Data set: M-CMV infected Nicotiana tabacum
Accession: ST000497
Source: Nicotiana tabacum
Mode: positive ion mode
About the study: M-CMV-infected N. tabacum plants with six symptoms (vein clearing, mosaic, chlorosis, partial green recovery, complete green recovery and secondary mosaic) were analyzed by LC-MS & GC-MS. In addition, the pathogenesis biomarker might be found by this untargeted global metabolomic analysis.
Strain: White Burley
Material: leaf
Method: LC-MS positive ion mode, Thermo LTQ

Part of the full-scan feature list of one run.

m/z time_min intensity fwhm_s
173.1 0.66 5.3e4 1
304.2 0.66 4.2e4 1
240.8 0.66 4.1e4 3
302.9 0.66 2.6e4 3
156.1 0.66 1.8e4 1
142.0 0.66 1.8e4 2
326.9 0.66 1.6e4 2
512.1 0.66 1.3e4 2
270.1 0.66 5.2e4 1
320.0 0.67 2.9e4 1
200.4 0.67 1.5e4 3
277.2 0.67 5.6e4 1
152.1 0.67 5.0e4 4
334.0 0.67 4.9e4 2
306.3 0.67 4.8e4 2
338.3 0.67 4.4e4 2
305.4 0.67 1.6e4 1
350.0 0.69 6.6e4 3
207.1 0.69 6.1e4 3
294.9 0.69 5.4e4 2
333.5 0.69 3.0e4 2
251.1 0.69 2.8e4 2
284.2 0.69 2.7e4 4
367.9 0.69 2.1e4 2
86.0 0.69 1.5e4 2
323.9 0.69 1.3e4 3
162.5 0.69 6.0e4 3
220.0 0.69 4.3e4 4
327.9 0.69 2.3e4 2
355.3 0.69 1.8e4 3
331.2 0.69 1.6e4 2
248.2 0.69 1.4e4 3
114.0 0.70 7.0e4 1
265.1 0.70 6.0e4 2
195.0 0.70 5.5e4 3
332.1 0.70 5.2e4 3
325.1 0.70 5.1e4 2
166.1 0.70 4.3e4 2
349.2 0.70 2.8e4 2
127.1 0.70 2.6e4 12
